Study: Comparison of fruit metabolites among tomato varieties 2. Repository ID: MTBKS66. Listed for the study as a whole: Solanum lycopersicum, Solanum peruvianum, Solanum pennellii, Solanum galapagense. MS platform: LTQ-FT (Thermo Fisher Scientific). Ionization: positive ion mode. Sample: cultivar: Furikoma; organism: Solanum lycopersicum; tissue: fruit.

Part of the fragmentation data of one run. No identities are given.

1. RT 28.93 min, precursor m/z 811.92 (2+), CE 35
main peaks, 10-100%: m/z 666.97, 680.64, 681.50, 723.20, 736.73, 737.46, 789.03, 794.17, 1165.56, 1166.51
other peaks, 0-10%: m/z 728.25, 1066.53, 1164.53, 1223.50

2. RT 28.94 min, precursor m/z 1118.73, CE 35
main peaks, 10-100%: m/z 449.41, 950.27, 1082.24, 1100.73, 1110.45

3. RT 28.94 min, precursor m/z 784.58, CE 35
main peaks, 10-100%: m/z 442.23, 456.13, 468.18, 502.09, 554.43, 560.25, 609.36, 615.46, 651.54, 686.14, 725.53, 752.65, 766.75, 767.45

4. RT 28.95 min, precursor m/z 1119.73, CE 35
main peaks, 10-100%: m/z 605.04, 1054.28, 1074.93, 1090.72

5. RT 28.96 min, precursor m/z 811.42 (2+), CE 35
main peaks, 10-100%: m/z 666.38, 680.36, 722.94, 736.43, 737.11, 788.54, 1165.50
other peaks, 0-10%: m/z 681.47, 793.56, 1065.47, 1066.43, 1164.49, 1166.53, 1222.61

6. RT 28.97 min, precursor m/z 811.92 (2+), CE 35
main peaks, 10-100%: m/z 666.97, 680.54, 681.42, 723.23, 736.81, 737.41, 738.09, 788.94, 794.12, 1165.50, 1166.52
other peaks, 0-10%: m/z 666.06, 789.60, 802.58

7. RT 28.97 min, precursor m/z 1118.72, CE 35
main peaks, 10-100%: m/z 458.80, 896.17, 987.38, 1075.65

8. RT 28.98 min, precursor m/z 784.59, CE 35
main peaks, 10-100%: m/z 320.38, 413.31, 467.17, 502.57, 504.50, 522.44, 570.32, 586.94, 599.33, 607.47, 659.68, 664.25, 692.51, 722.14

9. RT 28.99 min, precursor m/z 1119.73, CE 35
main peaks, 10-100%: m/z 1047.69, 1084.38

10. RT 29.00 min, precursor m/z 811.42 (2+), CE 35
main peaks, 10-100%: m/z 666.25, 680.27, 680.96, 722.73, 736.78, 737.46, 788.40, 1165.56
other peaks, 0-10%: m/z 723.44, 789.01, 793.72, 1066.41, 1164.47, 1222.49

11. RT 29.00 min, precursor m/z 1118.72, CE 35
main peaks, 10-100%: m/z 956.95

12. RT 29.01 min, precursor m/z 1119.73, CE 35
main peaks, 10-100%: m/z 1008.78, 1020.76, 1061.19, 1075.54, 1078.32

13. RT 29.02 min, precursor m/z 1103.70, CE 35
main peaks, 10-100%: m/z 485.27, 486.48, 487.36, 608.70, 648.35, 649.37, 665.28, 666.27, 667.22, 893.56, 894.39, 972.00, 1045.52, 1085.66

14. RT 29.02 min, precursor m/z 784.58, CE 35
main peaks, 10-100%: m/z 354.95, 367.30, 442.27, 502.38, 504.53, 553.38, 557.18, 643.43, 655.20, 702.20, 737.72, 738.47, 749.31, 755.83

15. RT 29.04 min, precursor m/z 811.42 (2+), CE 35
main peaks, 10-100%: m/z 666.29, 680.40, 723.14, 736.78, 737.46, 788.52, 793.60, 1164.50, 1165.50
other peaks, 0-10%: m/z 801.86, 1065.44, 1066.47, 1166.49, 1222.61

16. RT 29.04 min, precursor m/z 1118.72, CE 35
main peaks, 10-100%: m/z 529.51, 743.47, 932.22, 1013.25

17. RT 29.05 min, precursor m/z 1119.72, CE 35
main peaks, 10-100%: m/z 952.76, 964.48, 1053.35, 1091.25

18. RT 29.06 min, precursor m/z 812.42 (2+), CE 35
main peaks, 10-100%: m/z 667.48, 680.50, 681.34, 723.99, 737.07, 737.97, 789.35, 794.71, 1165.56, 1166.58, 1167.56
other peaks, 0-10%: m/z 666.59, 723.10, 803.08

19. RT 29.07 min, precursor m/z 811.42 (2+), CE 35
main peaks, 10-100%: m/z 666.42, 680.27, 680.96, 736.92, 788.37, 1165.46
other peaks, 0-10%: m/z 722.71, 737.87, 789.18, 793.62, 1066.46, 1164.45, 1166.60, 1222.50

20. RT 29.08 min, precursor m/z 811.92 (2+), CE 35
main peaks, 10-100%: m/z 666.89, 680.65, 681.43, 723.11, 736.74, 737.39, 738.11, 788.85, 794.09, 1165.52, 1166.49
other peaks, 0-10%: m/z 666.10, 679.78, 728.63

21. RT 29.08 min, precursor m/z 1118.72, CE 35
main peaks, 10-100%: m/z 402.38, 485.37, 663.34, 735.29, 1063.95, 1093.15

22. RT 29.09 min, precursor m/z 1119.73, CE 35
main peaks, 10-100%: m/z 776.62, 1064.02
other peaks, 0-10%: m/z 957.31

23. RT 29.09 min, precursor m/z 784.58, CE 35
main peaks, 10-100%: m/z 416.29, 502.37, 504.52, 520.22, 522.15, 553.56, 603.78, 668.35, 670.74, 709.25, 729.90, 748.59, 752.34, 765.84

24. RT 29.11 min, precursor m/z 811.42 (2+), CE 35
main peaks, 10-100%: m/z 666.28, 680.32, 722.86, 736.92, 788.34, 1165.51
other peaks, 0-10%: m/z 728.28, 737.88, 789.03, 793.68, 1066.48, 1164.52, 1166.47, 1222.57

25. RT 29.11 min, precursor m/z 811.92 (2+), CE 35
main peaks, 10-100%: m/z 666.64, 680.65, 681.45, 723.47, 736.74, 737.50, 788.94, 794.07, 1165.64, 1166.50
other peaks, 0-10%: m/z 679.81, 722.77, 1067.49, 1223.53

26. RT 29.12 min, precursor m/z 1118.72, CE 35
main peaks, 10-100%: m/z 661.42, 760.47, 1061.69, 1071.97, 1074.24, 1082.47

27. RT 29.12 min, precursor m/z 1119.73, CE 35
main peaks, 10-100%: m/z 611.45, 1101.57

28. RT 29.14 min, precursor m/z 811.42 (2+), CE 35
main peaks, 10-100%: m/z 680.24, 680.99, 722.80, 736.76, 737.50, 788.39, 793.99, 1165.54
other peaks, 0-10%: m/z 666.33, 789.11, 802.00, 1066.51, 1164.54, 1222.56

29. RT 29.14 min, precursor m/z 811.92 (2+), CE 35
main peaks, 10-100%: m/z 666.87, 680.19, 680.95, 723.53, 736.27, 737.25, 737.99, 788.97, 1165.51, 1166.55
other peaks, 0-10%: m/z 728.61, 1164.46, 1222.55, 1223.56

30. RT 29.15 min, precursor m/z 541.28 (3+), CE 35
main peaks, 10-100%: m/z 491.38, 736.55
other peaks, 0-10%: m/z 498.02, 509.73, 525.74, 680.04

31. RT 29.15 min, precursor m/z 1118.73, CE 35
main peaks, 10-100%: m/z 511.09, 890.38, 989.40, 1004.07, 1022.25, 1060.65, 1065.79, 1074.62, 1101.36

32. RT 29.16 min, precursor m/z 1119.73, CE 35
main peaks, 10-100%: m/z 484.24, 586.15, 1101.79

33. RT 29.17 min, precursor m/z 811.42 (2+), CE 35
main peaks, 10-100%: m/z 666.22, 679.96, 680.65, 723.03, 736.92, 788.49, 1165.49
other peaks, 0-10%: m/z 737.87, 793.65, 802.20, 1066.36, 1164.51, 1166.57, 1222.64

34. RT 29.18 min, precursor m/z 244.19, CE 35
main peaks, 10-100%: m/z 226.19
other peaks, 0-10%: m/z 202.01

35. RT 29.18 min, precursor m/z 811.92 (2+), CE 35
main peaks, 10-100%: m/z 680.69, 722.90, 736.63, 737.45, 788.75, 1166.55
other peaks, 0-10%: m/z 666.71, 681.47, 723.69, 728.63, 789.49, 794.28, 1165.52, 1223.51

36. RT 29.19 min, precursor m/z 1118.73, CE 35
main peaks, 10-100%: m/z 956.10, 1017.03, 1099.36

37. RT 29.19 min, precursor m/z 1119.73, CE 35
main peaks, 10-100%: m/z 741.07, 957.29, 1020.79, 1101.17

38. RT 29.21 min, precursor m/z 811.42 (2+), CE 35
main peaks, 10-100%: m/z 666.46, 680.03, 680.64, 723.06, 736.83, 737.54, 788.42, 1165.51
other peaks, 0-10%: m/z 789.10, 794.14, 1066.43, 1164.51, 1166.47, 1222.63

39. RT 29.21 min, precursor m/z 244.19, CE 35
main peaks, 10-100%: m/z 226.15

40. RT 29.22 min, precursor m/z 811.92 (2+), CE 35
main peaks, 10-100%: m/z 666.92, 680.27, 681.02, 736.78, 737.54, 788.99, 1165.52, 1166.55
other peaks, 0-10%: m/z 666.19, 723.41, 728.50, 794.14, 1066.55, 1223.53

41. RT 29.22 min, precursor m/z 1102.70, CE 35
main peaks, 10-100%: m/z 339.21, 485.22, 486.39, 607.29, 608.42, 647.35, 648.38, 665.34, 666.32, 892.29, 893.44, 1044.42, 1084.44
other peaks, 0-10%: m/z 971.34

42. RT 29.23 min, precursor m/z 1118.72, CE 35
main peaks, 10-100%: m/z 485.39, 666.17, 957.59, 1074.87, 1082.30

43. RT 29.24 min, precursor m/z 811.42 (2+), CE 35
main peaks, 10-100%: m/z 666.16, 680.39, 722.95, 736.89, 788.53, 1165.50
other peaks, 0-10%: m/z 666.92, 737.97, 793.68, 802.15, 995.42, 1066.52, 1164.46, 1222.58

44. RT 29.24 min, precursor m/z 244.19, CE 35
main peaks, 10-100%: m/z 226.19

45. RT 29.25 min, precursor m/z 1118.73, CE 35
main peaks, 10-100%: m/z 682.52, 839.12, 865.84, 1029.37, 1077.81, 1089.94

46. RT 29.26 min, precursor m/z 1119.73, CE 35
main peaks, 10-100%: m/z 972.42, 1076.01, 1101.73
other peaks, 0-10%: m/z 782.14

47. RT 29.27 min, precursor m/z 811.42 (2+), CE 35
main peaks, 10-100%: m/z 666.48, 680.26, 681.03, 723.06, 736.78, 737.48, 788.53, 1165.51
other peaks, 0-10%: m/z 793.37, 794.09, 1066.43, 1164.50, 1166.47, 1222.50

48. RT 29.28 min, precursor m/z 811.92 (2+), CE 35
main peaks, 10-100%: m/z 666.94, 680.19, 680.95, 723.67, 736.91, 737.57, 788.97, 794.17, 1165.61, 1166.59
other peaks, 0-10%: m/z 722.76, 728.78, 1164.66, 1223.58

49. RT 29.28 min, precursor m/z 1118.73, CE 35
main peaks, 10-100%: m/z 598.56, 732.03, 951.73, 1021.91

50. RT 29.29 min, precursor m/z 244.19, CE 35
main peaks, 10-100%: m/z 202.04, 226.18
other peaks, 0-10%: m/z 216.13, 227.15

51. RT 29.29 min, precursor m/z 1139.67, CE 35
main peaks, 10-100%: m/z 1081.52, 1121.54
other peaks, 0-10%: m/z 1010.46, 1082.51, 1111.58

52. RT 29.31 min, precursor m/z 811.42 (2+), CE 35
main peaks, 10-100%: m/z 666.21, 680.24, 680.99, 723.08, 736.83, 737.44, 788.34, 1165.54
other peaks, 0-10%: m/z 728.13, 789.09, 794.05, 1066.48, 1164.53, 1222.54

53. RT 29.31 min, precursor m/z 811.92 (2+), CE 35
main peaks, 10-100%: m/z 666.81, 680.03, 680.74, 681.49, 723.13, 736.65, 737.32, 738.06, 788.84, 794.50, 1165.55, 1166.55, 1223.51
other peaks, 0-10%: m/z 789.59

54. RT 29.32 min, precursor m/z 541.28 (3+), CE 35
main peaks, 10-100%: m/z 491.38, 736.58
other peaks, 0-10%: m/z 509.77, 525.65, 680.07

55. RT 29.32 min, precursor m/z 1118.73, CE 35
main peaks, 10-100%: m/z 666.14, 799.39, 906.34, 1020.80, 1056.90, 1100.40

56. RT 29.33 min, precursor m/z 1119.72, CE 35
main peaks, 10-100%: m/z 681.42, 796.49, 1101.25

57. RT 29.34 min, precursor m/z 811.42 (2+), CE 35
main peaks, 10-100%: m/z 680.55, 722.83, 736.79, 737.55, 788.55, 1165.49
other peaks, 0-10%: m/z 666.40, 679.82, 728.12, 793.78, 1066.45, 1164.47, 1166.47, 1222.49

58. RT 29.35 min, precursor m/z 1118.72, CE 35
main peaks, 10-100%: m/z 406.00, 517.67, 524.09, 663.16, 962.67, 1098.83, 1109.26

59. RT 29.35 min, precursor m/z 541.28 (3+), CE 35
main peaks, 10-100%: m/z 491.39, 736.54
other peaks, 0-10%: m/z 497.93, 509.69, 525.63, 680.01

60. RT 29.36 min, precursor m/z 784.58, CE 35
main peaks, 10-100%: m/z 387.58, 428.38, 472.38, 520.32, 661.12, 671.60, 672.57, 680.97, 694.24, 701.48, 727.64, 738.32, 766.20, 767.26

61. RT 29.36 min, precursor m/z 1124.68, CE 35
main peaks, 10-100%: m/z 1066.53, 1106.58
other peaks, 0-10%: m/z 995.65, 1038.60, 1067.70, 1096.52

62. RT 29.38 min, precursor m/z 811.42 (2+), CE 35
main peaks, 10-100%: m/z 666.20, 680.24, 680.99, 722.81, 736.77, 737.48, 788.48, 1165.47
other peaks, 0-10%: m/z 666.91, 723.60, 793.99, 1066.45, 1164.63, 1222.53

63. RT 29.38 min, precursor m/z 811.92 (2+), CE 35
main peaks, 10-100%: m/z 666.98, 680.61, 723.45, 736.67, 737.44, 788.83, 794.17, 1165.47, 1166.53
other peaks, 0-10%: m/z 666.21, 681.40, 802.58, 1066.41, 1223.59

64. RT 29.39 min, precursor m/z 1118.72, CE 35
main peaks, 10-100%: m/z 622.28, 806.31, 1064.92

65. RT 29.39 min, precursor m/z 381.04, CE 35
main peaks, 10-100%: m/z 312.01, 312.99

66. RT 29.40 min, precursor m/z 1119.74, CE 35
main peaks, 10-100%: m/z 985.50, 1083.52

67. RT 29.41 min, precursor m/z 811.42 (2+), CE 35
main peaks, 10-100%: m/z 666.39, 680.38, 722.85, 736.58, 737.21, 788.52, 793.65, 1165.53, 1222.48
other peaks, 0-10%: m/z 723.63, 728.21, 1066.43, 1164.53, 1166.55

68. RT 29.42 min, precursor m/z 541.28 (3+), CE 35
main peaks, 10-100%: m/z 491.35, 736.51
other peaks, 0-10%: m/z 509.68, 525.70, 680.00

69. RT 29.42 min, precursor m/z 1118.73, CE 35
main peaks, 10-100%: m/z 664.54, 666.18, 762.89, 855.74, 881.44, 1011.39, 1046.41

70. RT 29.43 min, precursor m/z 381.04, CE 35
main peaks, 10-100%: m/z 311.99, 312.98

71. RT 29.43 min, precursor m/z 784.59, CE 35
main peaks, 10-100%: m/z 445.94, 502.46, 504.28, 520.27, 522.26, 611.60, 622.01, 643.70, 687.88, 735.20, 739.78, 741.68, 751.83, 752.50

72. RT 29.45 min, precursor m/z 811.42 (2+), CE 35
main peaks, 10-100%: m/z 666.62, 680.40, 722.76, 736.83, 737.52, 788.51, 1165.48
other peaks, 0-10%: m/z 728.34, 794.05, 1066.51, 1164.50, 1166.55, 1221.52, 1222.47

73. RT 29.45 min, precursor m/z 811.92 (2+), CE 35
main peaks, 10-100%: m/z 666.97, 680.22, 680.95, 723.53, 736.73, 737.50, 788.98, 1165.58, 1166.56
other peaks, 0-10%: m/z 793.79, 794.44, 1067.48, 1164.48, 1223.52

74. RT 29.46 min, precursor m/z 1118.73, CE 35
main peaks, 10-100%: m/z 908.32, 986.50, 1054.24

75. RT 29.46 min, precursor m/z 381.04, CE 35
main peaks, 10-100%: m/z 311.95, 312.94

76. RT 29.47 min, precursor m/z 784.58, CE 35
main peaks, 10-100%: m/z 502.41, 520.36, 521.23, 522.05, 556.38, 570.21, 575.55, 646.26, 671.31, 710.55, 735.92, 752.27, 766.19, 767.67

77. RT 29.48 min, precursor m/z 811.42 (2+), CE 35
main peaks, 10-100%: m/z 666.19, 680.24, 680.95, 722.82, 736.77, 737.45, 788.36, 793.67, 1165.49
other peaks, 0-10%: m/z 789.05, 1066.46, 1164.44, 1166.51, 1222.56

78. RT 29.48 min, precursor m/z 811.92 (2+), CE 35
main peaks, 10-100%: m/z 680.16, 680.93, 723.43, 736.63, 737.44, 788.77, 794.09, 1165.56, 1166.49
other peaks, 0-10%: m/z 666.18, 666.84, 728.59, 789.55, 1223.52

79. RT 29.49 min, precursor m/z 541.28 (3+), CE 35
main peaks, 10-100%: m/z 491.46, 509.81, 736.53
other peaks, 0-10%: m/z 525.81, 680.11

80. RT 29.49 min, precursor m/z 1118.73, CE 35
main peaks, 10-100%: m/z 664.14, 681.29, 682.48, 881.51, 908.77, 1044.20, 1096.09, 1100.42

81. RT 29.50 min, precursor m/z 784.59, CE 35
main peaks, 10-100%: m/z 502.47, 504.51, 519.84, 520.49, 522.32, 541.37, 559.37, 642.04, 646.09, 650.09, 671.60, 729.08, 751.83, 766.31

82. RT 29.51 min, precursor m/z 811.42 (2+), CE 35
main peaks, 10-100%: m/z 680.37, 722.85, 736.95, 788.31, 1165.51
other peaks, 0-10%: m/z 666.17, 728.01, 737.87, 789.16, 794.13, 1066.46, 1164.49, 1166.52, 1222.55

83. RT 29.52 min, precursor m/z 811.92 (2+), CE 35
main peaks, 10-100%: m/z 666.87, 680.21, 680.93, 723.18, 737.13, 737.97, 788.80, 1166.45
other peaks, 0-10%: m/z 728.54, 789.56, 794.17, 1164.49, 1165.38, 1223.56

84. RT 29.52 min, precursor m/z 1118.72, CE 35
main peaks, 10-100%: m/z 666.65, 985.51

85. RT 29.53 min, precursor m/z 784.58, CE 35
main peaks, 10-100%: m/z 314.30, 502.37, 504.44, 520.41, 521.63, 522.60, 543.05, 644.27, 670.61, 671.44, 680.07, 738.21, 740.70, 766.17

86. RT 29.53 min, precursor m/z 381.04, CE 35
main peaks, 10-100%: m/z 312.12, 313.04

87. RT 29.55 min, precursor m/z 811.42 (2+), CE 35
main peaks, 10-100%: m/z 666.22, 680.26, 681.04, 722.79, 736.76, 737.48, 788.37, 1164.50, 1165.53
other peaks, 0-10%: m/z 728.07, 789.13, 794.04, 1066.55, 1222.52

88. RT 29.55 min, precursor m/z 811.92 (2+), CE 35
main peaks, 10-100%: m/z 666.74, 680.15, 680.81, 723.45, 736.65, 737.46, 788.80, 794.13, 1165.47, 1166.52
other peaks, 0-10%: m/z 681.51, 789.41, 1067.47, 1222.57

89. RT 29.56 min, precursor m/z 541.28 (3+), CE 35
main peaks, 10-100%: m/z 491.35, 736.51
other peaks, 0-10%: m/z 497.87, 509.71, 525.60, 680.05

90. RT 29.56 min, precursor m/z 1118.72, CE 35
main peaks, 10-100%: m/z 1050.29, 1075.29, 1082.21, 1097.84, 1100.34, 1101.06

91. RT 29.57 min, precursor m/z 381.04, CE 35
main peaks, 10-100%: m/z 311.97, 312.97
